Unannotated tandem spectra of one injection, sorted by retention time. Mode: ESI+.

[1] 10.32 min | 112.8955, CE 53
<Mz>72.081 76.105 107.865 112.896</Mz>
<ab>279 266 340 1000</ab>

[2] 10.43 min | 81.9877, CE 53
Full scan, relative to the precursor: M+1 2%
<Mz>56.769</Mz>
<ab>1000</ab>

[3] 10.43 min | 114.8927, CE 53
<Mz>54.085 70.065 74.097 91.950 114.893</Mz>
<ab>113 445 145 245 1000</ab>

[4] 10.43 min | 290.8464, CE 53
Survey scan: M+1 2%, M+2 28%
<Mz>56.926 61.587 73.385 104.702 122.925 151.485 272.394</Mz>
<ab>187 278 235 237 1000 230 253</ab>

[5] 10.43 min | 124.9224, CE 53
<Mz>51.036 64.064 84.912</Mz>
<ab>627 654 1000</ab>

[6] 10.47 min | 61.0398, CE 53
<Mz>52.674 61.040</Mz>
<ab>22 1000</ab>

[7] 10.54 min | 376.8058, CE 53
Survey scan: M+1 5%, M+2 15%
<Mz>55.298 61.618 63.390 71.393 77.450 91.948 91.954 204.401 208.272 272.964</Mz>
<ab>352 373 369 356 472 1000 836 398 412 462</ab>

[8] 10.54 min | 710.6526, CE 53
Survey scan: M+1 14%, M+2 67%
<Mz>80.009 80.021 119.952 122.925 227.884 249.846 290.849 458.770 542.731</Mz>
<ab>38 40 44 1000 45 44 63 284 132</ab>

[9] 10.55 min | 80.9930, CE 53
<Mz>53.998 54.034 60.867 63.536 66.328</Mz>
<ab>123 1000 36 39 54</ab>

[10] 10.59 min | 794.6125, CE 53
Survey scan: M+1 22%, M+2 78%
<Mz>82.014 116.968 122.925 176.056 290.847 458.769 542.731 626.698 656.204</Mz>
<ab>28 27 1000 34 62 167 312 40 31</ab>

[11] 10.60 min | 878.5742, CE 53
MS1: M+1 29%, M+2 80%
<Mz>122.925 206.888 330.711 458.770 460.223 480.236 512.528 542.733 626.692 627.123</Mz>
<ab>1000 73 39 99 38 39 37 353 101 43</ab>

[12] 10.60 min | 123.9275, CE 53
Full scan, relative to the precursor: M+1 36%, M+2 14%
<Mz>54.989 77.091 96.045 99.120</Mz>
<ab>334 1000 880 407</ab>

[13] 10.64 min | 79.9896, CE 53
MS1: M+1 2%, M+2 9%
<Mz>53.576 55.634 58.647 68.820 70.714 76.439</Mz>
<ab>666 677 705 725 1000 809</ab>

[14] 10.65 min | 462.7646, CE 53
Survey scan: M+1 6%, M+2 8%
<Mz>59.053 124.923 208.887 353.277</Mz>
<ab>462 1000 482 489</ab>

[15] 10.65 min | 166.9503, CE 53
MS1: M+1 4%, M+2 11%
<Mz>59.150 149.124 153.250</Mz>
<ab>759 884 1000</ab>

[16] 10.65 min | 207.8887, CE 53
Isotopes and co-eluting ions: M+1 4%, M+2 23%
<Mz>57.629 66.847 91.950 126.019</Mz>
<ab>321 343 1000 542</ab>

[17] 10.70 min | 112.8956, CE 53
<Mz>58.165 61.477 63.538 72.081 91.951 112.896</Mz>
<ab>152 154 156 247 264 1000</ab>

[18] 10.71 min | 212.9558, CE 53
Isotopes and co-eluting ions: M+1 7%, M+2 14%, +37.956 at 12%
<Mz>61.407 91.139 155.679</Mz>
<ab>724 799 1000</ab>

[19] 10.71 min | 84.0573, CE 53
<Mz>56.050 59.556 61.797</Mz>
<ab>1000 401 438</ab>

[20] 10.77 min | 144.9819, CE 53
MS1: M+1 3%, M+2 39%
<Mz>58.066 62.929 85.084 113.025 114.034 121.967</Mz>
<ab>185 1000 114 148 458 654</ab>

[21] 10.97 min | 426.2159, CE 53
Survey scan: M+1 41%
<Mz>121.992 180.012 185.141 254.231 304.701 309.699</Mz>
<ab>882 848 878 901 878 1000</ab>

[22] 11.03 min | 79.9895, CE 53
<Mz>58.929 63.942 77.350</Mz>
<ab>796 1000 994</ab>

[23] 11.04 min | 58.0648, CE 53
<Mz>57.472</Mz>
<ab>1000</ab>

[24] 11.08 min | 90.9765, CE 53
<Mz>72.394 74.551</Mz>
<ab>1000 747</ab>

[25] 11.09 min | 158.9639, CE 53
<Mz>55.055 72.081 90.977</Mz>
<ab>345 1000 748</ab>

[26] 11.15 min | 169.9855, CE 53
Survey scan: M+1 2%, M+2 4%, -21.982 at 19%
<Mz>53.876 73.165 74.512 89.512 98.535 98.717 100.189 110.071 157.670 169.986</Mz>
<ab>71 68 64 70 89 71 78 134 68 1000</ab>

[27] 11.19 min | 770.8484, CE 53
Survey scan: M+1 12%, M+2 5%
<Mz>90.977 158.965 226.952 362.927 430.914 498.903 566.891 634.878 702.866</Mz>
<ab>1000 304 66 33 78 152 117 126 42</ab>

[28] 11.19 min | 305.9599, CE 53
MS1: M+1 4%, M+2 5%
<Mz>169.986 237.974</Mz>
<ab>1000 162</ab>

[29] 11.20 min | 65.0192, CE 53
<Mz>58.465 58.692 60.996</Mz>
<ab>812 1000 812</ab>

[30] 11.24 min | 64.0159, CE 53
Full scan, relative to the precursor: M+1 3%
<Mz>58.478</Mz>
<ab>1000</ab>

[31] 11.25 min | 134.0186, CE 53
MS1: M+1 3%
<Mz>57.082 68.928 108.916 134.019</Mz>
<ab>126 131 150 1000</ab>

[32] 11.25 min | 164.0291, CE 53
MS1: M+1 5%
<Mz>62.982 91.951 120.004 164.030</Mz>
<ab>1000 25 428 286</ab>

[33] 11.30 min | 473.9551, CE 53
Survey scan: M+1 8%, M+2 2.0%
<Mz>90.977 134.019 269.994 337.982 405.969 473.958</Mz>
<ab>40 1000 343 64 118 22</ab>

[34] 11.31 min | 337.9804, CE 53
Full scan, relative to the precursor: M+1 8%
<Mz>74.025 91.951 134.019 171.125 269.994</Mz>
<ab>100 153 1000 113 316</ab>

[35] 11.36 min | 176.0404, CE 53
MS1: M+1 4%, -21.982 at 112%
<Mz>59.063 62.982 71.069 86.993 104.136 134.019 135.003 135.023 158.031 176.041</Mz>
<ab>34 117 49 281 44 1000 249 86 116 387</ab>

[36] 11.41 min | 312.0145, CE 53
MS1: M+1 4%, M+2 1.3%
<Mz>62.982 86.993 134.019 135.004 143.007 158.031 176.041 244.029</Mz>
<ab>73 159 662 22 22 111 1000 113</ab>

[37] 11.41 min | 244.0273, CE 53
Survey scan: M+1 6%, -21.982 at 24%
<Mz>62.982 65.995 79.956 86.993 91.948 118.925 134.019 158.031 176.041 185.197</Mz>
<ab>49 40 41 157 51 45 539 108 1000 42</ab>

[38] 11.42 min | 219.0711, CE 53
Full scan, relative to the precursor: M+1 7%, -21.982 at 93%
<Mz>50.989 54.044 59.989 62.982 91.949 170.897 219.072</Mz>
<ab>38 33 39 92 89 55 1000</ab>

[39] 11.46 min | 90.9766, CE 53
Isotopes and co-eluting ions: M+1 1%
<Mz>51.198 55.663 57.348 62.982 64.058 82.187 87.207</Mz>
<ab>455 371 412 1000 509 494 406</ab>

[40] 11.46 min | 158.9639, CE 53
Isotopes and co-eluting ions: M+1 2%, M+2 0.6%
<Mz>52.993 53.043 62.076 65.073 72.081 90.977 139.074</Mz>
<ab>46 49 49 54 92 1000 66</ab>

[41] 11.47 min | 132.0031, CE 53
<Mz>87.056 90.055 90.977 114.067</Mz>
<ab>49 1000 22 30</ab>

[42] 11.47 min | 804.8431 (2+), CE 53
<Mz>158.965 226.952 430.916 770.854 838.839 906.828 974.820 1042.808 1110.790 1178.777</Mz>
<ab>712 1000 208 218 211 211 196 187 206 180</ab>

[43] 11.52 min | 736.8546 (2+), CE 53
<Mz>158.965 226.952 430.915 634.880 702.866 770.852 838.840 906.823 974.819 1110.790</Mz>
<ab>963 1000 293 161 233 222 211 215 245 160</ab>

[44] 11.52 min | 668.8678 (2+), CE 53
<Mz>158.965 226.952 362.928 430.915 566.888 634.876 702.866 770.855 838.840 974.807</Mz>
<ab>1000 832 199 275 148 133 231 213 300 134</ab>

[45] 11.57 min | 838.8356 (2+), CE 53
<Mz>158.965 226.952 362.926 430.914 498.901 566.890 634.878 702.865 770.853 838.840</Mz>
<ab>822 574 69 152 71 380 208 1000 336 304</ab>

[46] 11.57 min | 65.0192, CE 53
<Mz>52.984 53.648 58.147 62.002</Mz>
<ab>850 1000 931 938</ab>

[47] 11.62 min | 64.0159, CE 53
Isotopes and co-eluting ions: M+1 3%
<Mz>59.981</Mz>
<ab>1000</ab>

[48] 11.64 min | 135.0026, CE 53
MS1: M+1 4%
<Mz>59.905 80.198 88.745</Mz>
<ab>802 1000 959</ab>

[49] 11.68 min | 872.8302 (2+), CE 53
<Mz>158.965 226.952 430.915 702.871 838.840 906.835 1042.814 1110.790 1246.771 1382.737</Mz>
<ab>591 1000 224 172 172 193 211 255 307 182</ab>

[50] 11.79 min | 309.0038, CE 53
<Mz>51.318 73.364 90.977 96.685 107.278 158.965 173.030</Mz>
<ab>52 74 628 71 55 222 1000</ab>

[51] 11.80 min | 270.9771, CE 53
<Mz>56.674 56.853 72.835 89.950 93.596 98.415 123.603 135.003 202.161</Mz>
<ab>83 88 103 107 105 90 113 1000 104</ab>

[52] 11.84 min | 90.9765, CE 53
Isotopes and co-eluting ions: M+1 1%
<Mz>62.382 62.982</Mz>
<ab>563 1000</ab>

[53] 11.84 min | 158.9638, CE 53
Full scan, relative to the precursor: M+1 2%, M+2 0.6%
<Mz>51.160 53.028 72.081 90.977 103.705</Mz>
<ab>47 52 215 1000 55</ab>

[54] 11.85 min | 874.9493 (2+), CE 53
<Mz>242.076 272.085 305.158 385.174 433.072 493.937 497.253 544.421 704.390 874.955</Mz>
<ab>24 56 27 22 21 20 39 20 19 1000</ab>

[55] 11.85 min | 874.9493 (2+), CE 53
<Mz>272.083 351.890 385.170 452.230 497.255 566.452 594.310 874.957 994.472 1686.597</Mz>
<ab>59 48 53 59 62 53 66 1000 63 67</ab>

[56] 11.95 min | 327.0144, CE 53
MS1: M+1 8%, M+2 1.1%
<Mz>62.982 173.030 191.041 259.029</Mz>
<ab>70 107 1000 35</ab>

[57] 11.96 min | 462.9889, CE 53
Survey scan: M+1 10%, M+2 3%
<Mz>62.982 91.951 173.030 191.041 231.034 327.016</Mz>
<ab>30 39 105 1000 21 399</ab>

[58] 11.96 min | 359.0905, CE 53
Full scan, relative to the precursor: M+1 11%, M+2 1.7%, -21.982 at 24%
<Mz>62.982 173.030 191.041 359.092</Mz>
<ab>56 126 1000 492</ab>

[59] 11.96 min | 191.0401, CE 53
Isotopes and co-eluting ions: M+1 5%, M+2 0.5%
<Mz>62.982 70.065 151.048 174.034</Mz>
<ab>455 257 1000 844</ab>

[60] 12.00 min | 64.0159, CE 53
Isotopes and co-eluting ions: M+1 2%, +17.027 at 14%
<Mz>60.573</Mz>
<ab>1000</ab>

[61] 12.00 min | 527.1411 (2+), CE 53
<Mz>173.030 191.041 359.092 527.144</Mz>
<ab>54 1000 33 534</ab>

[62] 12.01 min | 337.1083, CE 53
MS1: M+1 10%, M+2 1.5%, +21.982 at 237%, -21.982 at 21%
<Mz>62.982 91.953 173.031 191.041 201.130 229.911 277.871</Mz>
<ab>53 43 102 1000 39 42 40</ab>

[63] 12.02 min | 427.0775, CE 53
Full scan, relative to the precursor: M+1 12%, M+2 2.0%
<Mz>62.982 91.952 173.030 191.041 359.092 381.074 427.081</Mz>
<ab>59 22 114 1000 358 126 244</ab>

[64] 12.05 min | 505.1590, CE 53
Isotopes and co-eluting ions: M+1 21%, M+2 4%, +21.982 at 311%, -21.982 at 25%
<Mz>59.164 59.415 64.683 73.569 78.205 85.454 106.535 178.610 191.041 248.858</Mz>
<ab>420 442 510 426 481 490 731 558 1000 553</ab>

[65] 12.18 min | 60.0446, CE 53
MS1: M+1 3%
<Mz>60.045 60.056 60.081</Mz>
<ab>1000 704 116</ab>

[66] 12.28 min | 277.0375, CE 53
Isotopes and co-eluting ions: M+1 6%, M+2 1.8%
<Mz>53.982 62.982 69.887 77.038 82.870 84.045 120.004 128.142 150.014</Mz>
<ab>96 755 114 148 121 145 475 127 1000</ab>

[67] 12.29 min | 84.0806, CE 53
<Mz>56.050 84.081</Mz>
<ab>1000 836</ab>

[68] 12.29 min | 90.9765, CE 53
<Mz>55.446 67.678 69.301 72.410</Mz>
<ab>905 942 864 1000</ab>

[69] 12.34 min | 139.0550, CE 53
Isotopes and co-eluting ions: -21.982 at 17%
<Mz>56.942 75.095 77.028 92.047 92.110 94.070 106.873 119.923</Mz>
<ab>124 108 1000 480 363 141 108 116</ab>

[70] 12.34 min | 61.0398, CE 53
<Mz>61.040 61.085</Mz>
<ab>1000 29</ab>

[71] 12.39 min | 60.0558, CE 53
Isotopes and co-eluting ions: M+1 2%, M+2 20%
<Mz>60.045 60.056 60.081</Mz>
<ab>132 1000 144</ab>

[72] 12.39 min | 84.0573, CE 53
<Mz>56.050 58.959</Mz>
<ab>1000 185</ab>

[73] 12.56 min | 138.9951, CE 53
<Mz>55.712 55.953 77.028 92.110 112.794 117.760 125.389 133.378</Mz>
<ab>405 384 534 1000 426 541 450 407</ab>

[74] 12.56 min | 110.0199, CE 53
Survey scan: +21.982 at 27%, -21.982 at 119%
<Mz>55.552 70.606 82.065</Mz>
<ab>613 546 1000</ab>

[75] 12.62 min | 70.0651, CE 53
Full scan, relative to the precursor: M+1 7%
<Mz>51.726 70.065</Mz>
<ab>18 1000</ab>

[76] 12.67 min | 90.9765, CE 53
<Mz>61.976 69.882 74.779 74.840 77.811</Mz>
<ab>1000 974 984 997 923</ab>

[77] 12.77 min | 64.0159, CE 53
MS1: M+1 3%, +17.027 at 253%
<Mz>53.763 64.019</Mz>
<ab>599 1000</ab>

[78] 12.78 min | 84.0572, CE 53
<Mz>56.050 62.078 68.905</Mz>
<ab>1000 163 152</ab>

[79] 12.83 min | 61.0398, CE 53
<Mz>50.271 50.863 58.393 61.040</Mz>
<ab>21 17 18 1000</ab>

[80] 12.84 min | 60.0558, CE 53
<Mz>60.056 60.081</Mz>
<ab>1000 152</ab>

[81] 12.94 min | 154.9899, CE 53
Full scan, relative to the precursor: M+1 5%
<Mz>52.917 93.909 97.017</Mz>
<ab>887 809 1000</ab>

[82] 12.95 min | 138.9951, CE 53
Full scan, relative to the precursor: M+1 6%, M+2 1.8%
<Mz>52.641 53.413 65.935 66.034 72.835 74.790 90.502 92.111 113.616</Mz>
<ab>438 402 423 387 466 477 487 1000 467</ab>

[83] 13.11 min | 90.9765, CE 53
<Mz>60.382 73.084</Mz>
<ab>1000 923</ab>

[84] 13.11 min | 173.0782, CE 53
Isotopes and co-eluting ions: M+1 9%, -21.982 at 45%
<Mz>59.219 71.836 86.097 102.453 105.322 132.102 155.588 161.606 166.490 173.079</Mz>
<ab>135 144 1000 177 160 267 191 198 176 251</ab>

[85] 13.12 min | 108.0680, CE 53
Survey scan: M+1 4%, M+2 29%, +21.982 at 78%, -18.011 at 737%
<Mz>50.152 54.006 62.545 63.446 67.811 72.917 75.959 84.230 84.704</Mz>
<ab>728 810 905 987 967 859 898 1000 936</ab>

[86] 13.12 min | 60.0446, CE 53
<Mz>60.056 60.081</Mz>
<ab>1000 139</ab>

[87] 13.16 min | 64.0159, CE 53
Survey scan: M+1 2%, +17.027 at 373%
<Mz>50.328</Mz>
<ab>1000</ab>

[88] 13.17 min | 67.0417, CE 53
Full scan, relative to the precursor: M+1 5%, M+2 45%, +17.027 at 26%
<Mz>60.122 61.226 67.042</Mz>
<ab>913 836 1000</ab>

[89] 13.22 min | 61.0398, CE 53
<Mz>54.671 61.040</Mz>
<ab>19 1000</ab>

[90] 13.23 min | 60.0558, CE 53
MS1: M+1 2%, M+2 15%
<Mz>60.056 60.081</Mz>
<ab>1000 133</ab>

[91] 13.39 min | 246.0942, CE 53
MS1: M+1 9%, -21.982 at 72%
<Mz>66.229 76.354 89.341 104.646 151.667 212.182 246.096</Mz>
<ab>358 342 373 375 375 438 1000</ab>

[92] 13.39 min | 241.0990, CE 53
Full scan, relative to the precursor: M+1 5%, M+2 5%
<Mz>52.043 70.029 126.022 127.013 128.016 136.065 241.101</Mz>
<ab>181 281 193 1000 833 185 299</ab>

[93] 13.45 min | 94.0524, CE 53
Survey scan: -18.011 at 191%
<Mz>54.034 67.749 82.795</Mz>
<ab>1000 860 924</ab>

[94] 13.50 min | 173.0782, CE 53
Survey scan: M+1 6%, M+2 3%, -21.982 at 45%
<Mz>86.097 132.102 147.111 153.129 173.079</Mz>
<ab>1000 137 136 128 178</ab>

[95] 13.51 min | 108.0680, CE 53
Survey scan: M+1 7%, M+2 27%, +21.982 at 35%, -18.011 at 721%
<Mz>72.427 73.662 75.603 83.304 91.949</Mz>
<ab>425 433 437 385 1000</ab>

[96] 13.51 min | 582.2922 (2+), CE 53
<Mz>80.937 84.081 86.097 91.950 94.221 270.285 310.676 427.468 582.296 653.642</Mz>
<ab>124 1000 398 390 117 143 120 132 166 139</ab>

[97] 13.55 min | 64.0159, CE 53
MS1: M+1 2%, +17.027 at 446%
<Mz>64.019</Mz>
<ab>1000</ab>

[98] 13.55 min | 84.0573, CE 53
<Mz>56.050 74.097</Mz>
<ab>1000 288</ab>

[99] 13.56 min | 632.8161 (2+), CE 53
<Mz>96.925 101.644 112.076 129.103 130.087 146.974 166.792 175.256 632.813 1038.275</Mz>
<ab>322 335 303 406 378 318 337 342 1000 447</ab>

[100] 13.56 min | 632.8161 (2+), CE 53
<Mz>95.350 101.453 124.024 129.102 129.547 130.087 397.979 632.816 956.875 997.271</Mz>
<ab>451 425 418 656 495 548 464 1000 572 537</ab>

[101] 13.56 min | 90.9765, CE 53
<Mz>60.279 71.590 76.082</Mz>
<ab>767 1000 910</ab>

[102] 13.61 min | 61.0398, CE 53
<Mz>59.347 61.040</Mz>
<ab>17 1000</ab>

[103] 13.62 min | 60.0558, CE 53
<Mz>60.056 60.081</Mz>
<ab>1000 162</ab>

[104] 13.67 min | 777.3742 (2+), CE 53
<Mz>120.081 124.835 232.382 392.755 687.430 777.383 946.238 1212.029 1485.656</Mz>
<ab>551 119 215 232 266 1000 277 248 296</ab>

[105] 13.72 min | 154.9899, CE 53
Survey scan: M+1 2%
<Mz>64.944 86.978 149.138</Mz>
<ab>803 882 1000</ab>

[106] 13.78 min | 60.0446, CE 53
<Mz>60.056 60.081</Mz>
<ab>1000 161</ab>

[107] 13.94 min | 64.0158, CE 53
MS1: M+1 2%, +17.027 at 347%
<Mz>52.722 54.013 54.101 55.310 57.016 58.267 59.039 61.666 61.994 64.019</Mz>
<ab>654 642 613 634 634 626 706 690 673 1000</ab>

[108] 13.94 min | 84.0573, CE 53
<Mz>56.050 74.921 76.873</Mz>
<ab>1000 269 232</ab>

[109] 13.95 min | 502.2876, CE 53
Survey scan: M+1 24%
<Mz>71.073 86.097 91.947 91.952 98.985 104.108 125.000 321.270 356.797 432.510</Mz>
<ab>415 634 398 1000 762 978 414 363 372 381</ab>

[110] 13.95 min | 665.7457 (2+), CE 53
<Mz>91.952 104.107 154.451 204.367 221.019 280.093 339.283 537.194 794.302 906.399</Mz>
<ab>268 1000 115 117 635 195 132 432 659 124</ab>

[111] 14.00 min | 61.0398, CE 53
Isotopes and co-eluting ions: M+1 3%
<Mz>61.040 61.085</Mz>
<ab>1000 31</ab>

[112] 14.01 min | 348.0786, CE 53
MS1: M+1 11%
<Mz>60.070 71.073 86.097 91.950 126.087 268.163 280.092</Mz>
<ab>324 442 368 809 401 398 1000</ab>

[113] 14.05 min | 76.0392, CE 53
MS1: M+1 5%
<Mz>58.066</Mz>
<ab>1000</ab>

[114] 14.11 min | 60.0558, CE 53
<Mz>60.045 60.056 60.081</Mz>
<ab>151 1000 207</ab>

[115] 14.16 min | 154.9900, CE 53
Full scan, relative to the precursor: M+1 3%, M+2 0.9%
<Mz>54.429 60.627 72.937 123.365</Mz>
<ab>328 352 1000 414</ab>

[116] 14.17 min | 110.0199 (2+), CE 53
<Mz>81.673 117.364 131.043 197.164</Mz>
<ab>959 883 925 1000</ab>

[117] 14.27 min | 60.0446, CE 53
<Mz>60.056 60.081</Mz>
<ab>1000 152</ab>

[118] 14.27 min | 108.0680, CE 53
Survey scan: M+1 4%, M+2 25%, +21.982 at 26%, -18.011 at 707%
<Mz>53.991 62.623 74.266 81.385</Mz>
<ab>930 911 944 1000</ab>

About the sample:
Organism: Rattus norvegicus
Mass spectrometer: Thermo Q Exactive Orbitrap
Material: serum
Treatment: vehicle (saline)
Health: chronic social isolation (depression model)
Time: 3 weeks treatment
Run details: group: Chronic social isolation; chromatography: HILIC; SeQuant ZIC-HILIC (150 x 2.1mm,5um)
Data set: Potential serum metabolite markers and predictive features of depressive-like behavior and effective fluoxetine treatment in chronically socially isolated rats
